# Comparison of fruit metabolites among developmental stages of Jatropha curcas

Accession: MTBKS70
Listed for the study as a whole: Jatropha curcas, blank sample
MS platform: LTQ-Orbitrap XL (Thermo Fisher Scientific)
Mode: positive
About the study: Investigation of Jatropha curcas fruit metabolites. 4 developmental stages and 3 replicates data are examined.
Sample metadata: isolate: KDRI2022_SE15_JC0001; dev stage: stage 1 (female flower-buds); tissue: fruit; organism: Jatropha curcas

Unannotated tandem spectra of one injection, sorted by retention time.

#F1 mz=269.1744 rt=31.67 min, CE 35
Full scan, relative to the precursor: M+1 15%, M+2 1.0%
Major (>40%): [149.0827	159.1034	177.1088	195.1146]
Moderate (10-40%): [81.1078	93.0214	121.1200	135.1043	251.1712]
Minor (<10%): [107.0922	117.0525	132.9996	150.1301	196.1474]

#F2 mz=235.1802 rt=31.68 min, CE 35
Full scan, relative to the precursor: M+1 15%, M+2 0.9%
Major (>40%): [86.0737]
Minor (<10%): [87.0804	166.0508]

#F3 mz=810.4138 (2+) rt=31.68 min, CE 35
Major (>40%): [680.5002	736.6290]
Moderate (10-40%): [666.5400	679.8359	723.0295	737.4679	788.1907	801.8895	802.5369	1164.5111	1165.4901]
Minor (<10%): [665.8427	1065.4326	1222.4812]

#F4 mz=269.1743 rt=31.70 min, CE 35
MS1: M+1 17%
Major (>40%): [149.1104	159.1369	177.0848	195.0697]
Moderate (10-40%): [81.0278	93.0430	135.0836	150.1289	196.1541	251.1880]
Minor (<10%): [95.0368	121.0921	133.1183	160.1105]

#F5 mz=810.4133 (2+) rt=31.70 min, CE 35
Major (>40%): [680.0385	736.6031]
Moderate (10-40%): [681.0319	722.6618	737.5483	801.8599	1164.4497	1165.5033]
Minor (<10%): [665.8615	787.8187	788.5837	793.2539	1065.4780	1221.5498]

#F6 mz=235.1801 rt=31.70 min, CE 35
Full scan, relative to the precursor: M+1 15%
Major (>40%): [86.0629]
Minor (<10%): [87.0627	166.0501]

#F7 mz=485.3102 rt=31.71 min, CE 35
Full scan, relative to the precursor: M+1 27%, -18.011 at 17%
Major (>40%): [449.1204	467.1236]
Moderate (10-40%): [431.1853]
Minor (<10%): [425.3531]

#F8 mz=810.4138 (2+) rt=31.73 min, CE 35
Major (>40%): [736.6234]
Moderate (10-40%): [679.8751	680.5373	722.6387	737.6188	788.0952	801.9129	1164.4410	1165.5225]
Minor (<10%): [665.9185	666.6201	1065.3881	1221.4951	1222.5514]

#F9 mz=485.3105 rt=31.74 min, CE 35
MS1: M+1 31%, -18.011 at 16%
Major (>40%): [449.1732	467.1068]
Moderate (10-40%): [431.3189]
Minor (<10%): [430.7130]

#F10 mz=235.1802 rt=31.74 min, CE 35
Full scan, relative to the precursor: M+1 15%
Major (>40%): [86.0865	87.0659	166.0845]
Minor (<10%): [151.1352	221.2393]

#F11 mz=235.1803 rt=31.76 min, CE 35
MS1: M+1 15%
Major (>40%): [86.0258]
Minor (<10%): [166.0610]

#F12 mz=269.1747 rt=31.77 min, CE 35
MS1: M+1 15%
Major (>40%): [149.1394	159.1411	177.0902	195.0767]
Moderate (10-40%): [81.0141	93.0073	135.1340	153.0919	250.2408	251.2128	261.2750]
Minor (<10%): [121.0707	133.0039	196.1743]

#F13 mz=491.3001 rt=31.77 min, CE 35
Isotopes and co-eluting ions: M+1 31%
Major (>40%): [473.1991]
Minor (<10%): [437.4258	455.2504]

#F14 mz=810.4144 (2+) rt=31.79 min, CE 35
Major (>40%): [679.8046	680.5061	736.3347	737.0500]
Moderate (10-40%): [666.2683	722.6030	788.1087	801.7592	1065.4103	1164.4105	1165.4672	1221.4470]
Minor (<10%): [793.1541	1222.5659]

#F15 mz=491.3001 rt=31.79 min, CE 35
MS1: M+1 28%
Major (>40%): [473.2254]
Minor (<10%): [349.2212	455.2569	474.3080]

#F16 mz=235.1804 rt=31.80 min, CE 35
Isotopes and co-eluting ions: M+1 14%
Major (>40%): [86.0477]
Minor (<10%): [87.0469	166.0264]

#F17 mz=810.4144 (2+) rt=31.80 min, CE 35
Major (>40%): [680.5597	736.7568	802.4908]
Moderate (10-40%): [666.1476	679.8265	722.6999	737.5477	788.4714	801.8184	1164.4843	1165.4976]
Minor (<10%): [793.5406	1066.5295	1222.5098]

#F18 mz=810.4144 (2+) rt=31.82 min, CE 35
Major (>40%): [736.5640]
Moderate (10-40%): [666.0939	679.8261	680.5729	722.5889	737.5895	788.0312	801.7956	1164.4738	1165.4662]
Minor (<10%): [793.5832	1065.3876	1221.4523	1222.4768]

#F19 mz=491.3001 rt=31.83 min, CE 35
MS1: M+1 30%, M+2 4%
Major (>40%): [473.2032]
Moderate (10-40%): [455.2387]
Minor (<10%): [349.2271	437.3067	474.1654]

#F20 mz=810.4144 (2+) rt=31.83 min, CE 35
Major (>40%): [680.5388	736.4019	737.0132	802.0677]
Moderate (10-40%): [666.1862	679.8483	722.7319	788.5977	1065.4503	1164.4514	1165.4990	1221.4467]
Minor (<10%): [787.8270	1222.5079]

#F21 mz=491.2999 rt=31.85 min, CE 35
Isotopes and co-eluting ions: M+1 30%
Major (>40%): [473.2085]
Minor (<10%): [437.3583	455.1823	474.2958]

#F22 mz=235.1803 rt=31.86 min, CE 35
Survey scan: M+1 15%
Major (>40%): [86.0676]
Minor (<10%): [87.1022	166.0812]

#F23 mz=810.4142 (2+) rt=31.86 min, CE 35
Major (>40%): [680.1176	736.3433	737.0287	801.8525]
Moderate (10-40%): [666.5356	681.0397	722.7324	788.5627	802.4952	1164.4766	1165.4894]
Minor (<10%): [1065.3970	1221.4463	1222.5681]

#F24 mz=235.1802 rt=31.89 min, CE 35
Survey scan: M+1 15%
Major (>40%): [86.0618]
Minor (<10%): [87.0419	151.0877	166.1588]

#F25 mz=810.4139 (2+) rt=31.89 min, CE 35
Major (>40%): [680.0316	736.5932]
Moderate (10-40%): [666.0746	722.6596	737.6143	788.1205	802.0738	1164.4895	1165.4463]
Minor (<10%): [680.9146	801.4303	1065.3960	1166.5057	1221.5457]

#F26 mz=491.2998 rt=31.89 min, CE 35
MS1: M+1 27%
Major (>40%): [473.2643]
Minor (<10%): [437.3390	455.2878]

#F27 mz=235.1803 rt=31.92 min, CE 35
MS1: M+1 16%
Major (>40%): [86.0787]
Minor (<10%): [87.0457	166.0864]

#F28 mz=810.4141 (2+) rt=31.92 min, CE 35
Major (>40%): [680.0592	736.3441	736.9468	801.9207]
Moderate (10-40%): [666.1208	681.0312	722.6595	737.5904	787.8657	788.5800	1065.5063	1164.4794	1165.4561	1221.4788]

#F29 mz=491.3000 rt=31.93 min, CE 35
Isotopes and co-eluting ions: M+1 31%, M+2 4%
Major (>40%): [473.1617]
Minor (<10%): [437.3466	455.2711]

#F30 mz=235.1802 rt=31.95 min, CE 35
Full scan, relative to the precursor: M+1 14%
Major (>40%): [86.0388]
Minor (<10%): [87.0760	166.0897]

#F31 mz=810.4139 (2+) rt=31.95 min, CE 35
Major (>40%): [680.0819	736.6118]
Moderate (10-40%): [722.6740	737.5895	787.8165	802.0433	1164.4697	1165.5225]
Minor (<10%): [665.8710	666.6222	680.9412	788.6154	1065.4377	1221.5629]

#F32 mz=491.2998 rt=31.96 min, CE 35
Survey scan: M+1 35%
Major (>40%): [473.2263]
Minor (<10%): [437.3474	455.2271]

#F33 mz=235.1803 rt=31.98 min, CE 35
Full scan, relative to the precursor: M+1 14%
Major (>40%): [86.0374]
Minor (<10%): [87.1090	166.0693]

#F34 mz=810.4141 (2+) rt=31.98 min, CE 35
Major (>40%): [680.0495	736.3791	737.0300	802.0132]
Moderate (10-40%): [666.0485	681.0306	722.7017	787.8600	788.5386	1065.3950	1164.4352	1165.4944	1221.5128]
Minor (<10%): [737.9656]

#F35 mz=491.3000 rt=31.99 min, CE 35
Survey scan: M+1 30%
Major (>40%): [473.2455]
Minor (<10%): [437.2587	455.2730]

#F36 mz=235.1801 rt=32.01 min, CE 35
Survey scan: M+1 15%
Major (>40%): [86.0407]
Minor (<10%): [87.0827	151.1004	166.1055]

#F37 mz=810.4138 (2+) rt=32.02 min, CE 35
Major (>40%): [680.1246	736.3860	737.0637	801.9539]
Moderate (10-40%): [666.1993	681.1306	722.6681	787.9093	788.6227	1065.4581	1164.4030	1165.5159	1221.4689]
Minor (<10%): [738.0345]

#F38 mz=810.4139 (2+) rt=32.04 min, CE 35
Major (>40%): [679.8295	680.5980	736.3307	737.1675]
Moderate (10-40%): [666.1198	722.5706	787.9276	788.5859	802.0228	1065.4197	1164.4205	1165.4836	1221.4817]
Minor (<10%): [793.0970]

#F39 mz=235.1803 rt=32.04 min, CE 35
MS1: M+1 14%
Major (>40%): [86.0556]
Minor (<10%): [87.0556	166.1716]

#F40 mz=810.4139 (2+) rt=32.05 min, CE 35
Major (>40%): [680.0771	736.3710	737.1522	801.9116]
Moderate (10-40%): [666.0212	681.2476	722.6339	788.0109	1065.3694	1164.4852	1165.5327	1221.5022]
Minor (<10%): [1166.4679	1222.5356]

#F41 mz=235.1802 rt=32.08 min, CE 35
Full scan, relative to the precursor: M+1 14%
Major (>40%): [86.0595]
Minor (<10%): [87.0980	166.0913]

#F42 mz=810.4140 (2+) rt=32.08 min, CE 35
Major (>40%): [680.0902	736.6183]
Moderate (10-40%): [666.0506	681.1727	737.6171	801.8233	1164.4204	1165.4731]
Minor (<10%): [722.3499	723.0933	787.8461	788.6105	1065.4714	1221.4626]

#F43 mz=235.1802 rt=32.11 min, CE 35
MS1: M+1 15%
Major (>40%): [86.0535]
Minor (<10%): [87.1012	166.0645]

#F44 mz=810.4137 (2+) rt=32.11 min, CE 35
Major (>40%): [680.0781	736.3737	737.0513	801.9263]
Moderate (10-40%): [666.0659	681.0437	722.4255	723.0557	787.9141	788.5633	1065.4110	1164.3938	1165.4744	1221.5630]

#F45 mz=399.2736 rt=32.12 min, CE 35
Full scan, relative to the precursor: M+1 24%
Major (>40%): [381.2042]
Minor (<10%): [363.3001]

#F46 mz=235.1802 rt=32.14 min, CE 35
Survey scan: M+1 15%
Major (>40%): [86.0394]
Minor (<10%): [87.1495	166.1040]

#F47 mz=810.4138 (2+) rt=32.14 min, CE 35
Major (>40%): [680.0693	736.4053	737.0292]
Moderate (10-40%): [666.0651	681.0215	722.4418	723.1298	738.0740	788.1252	801.8299	1065.4646	1164.4913	1165.4385	1221.4211]

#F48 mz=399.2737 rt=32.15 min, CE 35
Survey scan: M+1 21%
Major (>40%): [381.1842]
Minor (<10%): [363.2338]

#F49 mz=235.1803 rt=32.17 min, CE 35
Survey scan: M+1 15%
Major (>40%): [86.0687]
Minor (<10%): [87.1119	166.0984]

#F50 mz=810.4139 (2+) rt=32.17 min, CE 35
Major (>40%): [680.1012	736.3597	737.0807]
Moderate (10-40%): [666.0631	681.0270	722.4477	787.8468	788.5731	801.7947	1065.4504	1164.4490	1165.5330	1221.4846	1222.5916]

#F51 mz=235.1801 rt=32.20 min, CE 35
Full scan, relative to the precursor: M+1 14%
Major (>40%): [86.0404]
Minor (<10%): [87.0813	166.1619]

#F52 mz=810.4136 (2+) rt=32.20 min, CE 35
Major (>40%): [680.0579	736.6345]
Moderate (10-40%): [666.1758	681.0754	722.6066	737.4622	801.8423	1164.4760	1165.5703]
Minor (<10%): [787.8861	788.6462	802.5260	1065.4259	1221.4707]

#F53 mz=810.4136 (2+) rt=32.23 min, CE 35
Major (>40%): [679.7888	680.5127	736.3348	737.1050]
Moderate (10-40%): [666.1143	722.6320	787.8329	788.5640	801.8167	1065.4585	1164.4889	1165.5161	1221.5198]
Minor (<10%): [793.1964]

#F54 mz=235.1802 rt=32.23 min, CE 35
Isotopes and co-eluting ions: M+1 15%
Major (>40%): [86.0225]
Minor (<10%): [87.0553	166.0974]

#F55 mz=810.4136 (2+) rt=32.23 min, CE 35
Major (>40%): [680.0846	736.3112	737.0455	801.7659]
Moderate (10-40%): [665.8164	666.5936	681.0672	722.6265	788.0599	802.4623	1065.3877	1164.5137	1165.4894	1221.5808]

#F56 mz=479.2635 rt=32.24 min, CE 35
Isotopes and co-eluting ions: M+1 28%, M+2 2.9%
Major (>40%): [461.1685]
Minor (<10%): [306.3022	335.2701]

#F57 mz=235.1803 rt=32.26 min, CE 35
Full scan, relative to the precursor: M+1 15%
Major (>40%): [86.0541]
Minor (<10%): [87.0629	166.0380]

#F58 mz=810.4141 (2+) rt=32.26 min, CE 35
Major (>40%): [736.6127]
Moderate (10-40%): [666.0853	679.8465	680.5688	737.6088	802.0698	1164.5193	1165.5070]
Minor (<10%): [722.4401	723.0724	787.9120	788.5599	1065.5056	1221.4951]

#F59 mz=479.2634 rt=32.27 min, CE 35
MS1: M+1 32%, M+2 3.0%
Major (>40%): [461.2477]
Minor (<10%): [307.3484	335.2590]

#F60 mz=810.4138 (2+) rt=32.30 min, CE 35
Major (>40%): [680.6461	736.3939	737.0499	801.7365]
Moderate (10-40%): [666.0485	679.7864	722.3691	723.0910	788.0418	802.4857	1065.4231	1164.3396	1165.4740	1221.5522]

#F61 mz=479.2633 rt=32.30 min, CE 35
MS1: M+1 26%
Major (>40%): [461.1963]
Minor (<10%): [307.3227	335.3552]

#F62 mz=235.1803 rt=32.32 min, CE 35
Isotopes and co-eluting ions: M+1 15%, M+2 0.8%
Major (>40%): [86.0652]
Minor (<10%): [87.1242	166.0891]

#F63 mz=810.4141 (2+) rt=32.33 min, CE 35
Major (>40%): [736.5979]
Moderate (10-40%): [666.0829	679.8226	680.6967	722.6876	737.5682	788.5971	801.8254	1164.4924	1165.4832]
Minor (<10%): [787.8677	1065.4254	1221.5675	1222.6055]

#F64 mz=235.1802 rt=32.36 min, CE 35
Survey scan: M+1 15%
Major (>40%): [86.0497]
Minor (<10%): [166.1146]

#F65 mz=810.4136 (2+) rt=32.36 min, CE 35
Major (>40%): [736.6108]
Moderate (10-40%): [666.0679	679.7943	680.5264	722.6755	737.6181	801.9796	1164.4858	1165.5503]
Minor (<10%): [787.8807	788.5704	793.5760	1065.4731	1221.4849]

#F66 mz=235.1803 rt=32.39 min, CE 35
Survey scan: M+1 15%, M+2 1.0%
Major (>40%): [86.0497]
Minor (<10%): [87.1132	166.0278]

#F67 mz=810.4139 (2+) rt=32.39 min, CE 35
Major (>40%): [736.6152]
Moderate (10-40%): [679.8539	680.5590	722.6730	737.5820	788.0842	801.7657	1164.4800	1165.5648]
Minor (<10%): [665.8054	666.6124	802.5475	1065.4285	1221.4845]

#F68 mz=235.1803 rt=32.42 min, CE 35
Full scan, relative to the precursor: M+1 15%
Major (>40%): [86.0155]
Minor (<10%): [87.0425	166.0286]

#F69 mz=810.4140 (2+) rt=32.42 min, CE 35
Major (>40%): [736.5948]
Moderate (10-40%): [666.0812	679.7838	680.5489	737.5546	788.2044	801.8083	1164.4911	1165.5623]
Minor (<10%): [722.4069	723.0532	802.5217	1065.4478	1221.4895]

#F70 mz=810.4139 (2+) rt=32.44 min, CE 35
Major (>40%): [680.0680	736.6036]
Moderate (10-40%): [681.0605	722.6609	737.5609	801.8633	1164.4435	1165.4680]
Minor (<10%): [665.8427	666.5729	787.7440	788.5371	1065.4893	1221.4568]

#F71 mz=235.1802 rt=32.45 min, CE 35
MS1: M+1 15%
Major (>40%): [86.0839]
Minor (<10%): [87.0666	166.0553]

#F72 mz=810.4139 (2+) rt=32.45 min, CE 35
Major (>40%): [680.0713	736.3877	737.2610]
Moderate (10-40%): [666.0303	681.0168	722.6583	787.9528	788.8254	801.7785	802.4943	1065.4878	1164.4419	1165.5176	1221.4872]

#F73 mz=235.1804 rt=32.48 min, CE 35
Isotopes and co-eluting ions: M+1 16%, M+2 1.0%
Major (>40%): [86.0454]
Minor (<10%): [151.1442	166.0751]

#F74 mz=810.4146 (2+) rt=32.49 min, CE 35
Major (>40%): [679.9062	680.5634	736.3160	737.1277]
Moderate (10-40%): [666.0876	722.6013	787.9120	788.6642	801.7958	1065.3959	1164.4773	1165.5504	1221.5138]
Minor (<10%): [802.5395]

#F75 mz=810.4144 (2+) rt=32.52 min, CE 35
Major (>40%): [680.0619	736.5654]
Moderate (10-40%): [681.0910	722.6467	737.6013	788.0436	802.0157	1164.5234	1165.5389]
Minor (<10%): [665.8601	666.5696	793.7348	1065.4580	1221.5321]

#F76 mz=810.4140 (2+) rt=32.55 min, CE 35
Major (>40%): [736.6101]
Moderate (10-40%): [666.0947	679.8069	680.6259	722.5941	737.4232	787.8542	801.8367	1164.4725	1165.4856]
Minor (<10%): [788.5697	802.4841	1065.4014	1221.4985]

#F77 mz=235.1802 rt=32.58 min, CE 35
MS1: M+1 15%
Major (>40%): [86.0540]
Minor (<10%): [166.0663]

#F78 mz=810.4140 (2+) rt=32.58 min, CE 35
Major (>40%): [680.0416	736.6329]
Moderate (10-40%): [666.1110	681.0521	722.6317	737.6495	787.9305	802.0373	1164.4252	1165.5110]
Minor (<10%): [788.6520	1065.4164	1221.5007	1222.5420]

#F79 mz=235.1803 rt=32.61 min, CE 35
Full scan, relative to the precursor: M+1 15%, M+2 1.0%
Major (>40%): [86.0675]
Minor (<10%): [87.0295	166.0700	217.2437]

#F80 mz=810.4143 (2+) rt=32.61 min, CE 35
Major (>40%): [680.0974	736.3128	737.0366]
Moderate (10-40%): [666.5438	681.0888	722.6129	787.8971	788.6727	801.7597	802.4752	1065.3855	1164.4373	1165.5320	1221.4944]

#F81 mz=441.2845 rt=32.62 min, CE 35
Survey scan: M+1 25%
Major (>40%): [405.1534	423.1500]
Minor (<10%): [351.3248	387.2891	422.5122]

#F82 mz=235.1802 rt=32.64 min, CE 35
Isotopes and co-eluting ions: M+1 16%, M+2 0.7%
Major (>40%): [86.0319]
Minor (<10%): [87.0544	166.0684	217.1080]

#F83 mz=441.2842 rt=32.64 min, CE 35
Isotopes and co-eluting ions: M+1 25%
Major (>40%): [405.1850	423.0705]
Minor (<10%): [387.1786]

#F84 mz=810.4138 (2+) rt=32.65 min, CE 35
Major (>40%): [736.6091]
Moderate (10-40%): [666.1350	679.8936	680.5735	737.4742	788.1683	801.8550	802.5065	1164.5161	1165.4913]
Minor (<10%): [723.0758	793.7684	1065.5179	1221.5171]

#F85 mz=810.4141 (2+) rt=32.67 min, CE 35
Major (>40%): [680.0472	736.5560]
Moderate (10-40%): [666.1456	681.0580	722.7330	737.4771	788.1342	802.0848	1164.4705	1165.4912]
Minor (<10%): [723.5802	793.3945	1065.4519	1221.5583]

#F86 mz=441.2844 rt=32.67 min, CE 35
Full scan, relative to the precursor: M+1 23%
Major (>40%): [405.2621	423.0586]
Minor (<10%): [351.2858	387.2787]

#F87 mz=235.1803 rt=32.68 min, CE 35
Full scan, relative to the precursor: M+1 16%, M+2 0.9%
Major (>40%): [86.0595]
Minor (<10%): [87.0511	166.0697	217.2748]

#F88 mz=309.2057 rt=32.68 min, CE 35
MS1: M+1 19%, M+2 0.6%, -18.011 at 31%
Major (>40%): [291.1836]
Moderate (10-40%): [273.2181]
Minor (<10%): [165.1879	171.1288	209.0604	223.2013	255.2600]

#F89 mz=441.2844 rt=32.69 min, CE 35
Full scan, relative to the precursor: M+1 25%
Major (>40%): [405.2404	423.0684]
Minor (<10%): [387.3820	423.8386]

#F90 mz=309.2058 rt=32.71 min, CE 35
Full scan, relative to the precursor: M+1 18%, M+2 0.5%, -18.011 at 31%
Major (>40%): [291.2096]
Moderate (10-40%): [273.2036]
Minor (<10%): [165.1541	171.1185	209.1128	223.0844	244.0512	245.1932	247.2648	255.2259	266.0028	280.0247	282.1288	292.1937]

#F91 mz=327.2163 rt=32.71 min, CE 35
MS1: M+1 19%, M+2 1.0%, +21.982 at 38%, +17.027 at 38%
Major (>40%): [309.1042]
Moderate (10-40%): [291.2956]
Minor (<10%): [237.2202	318.0827]
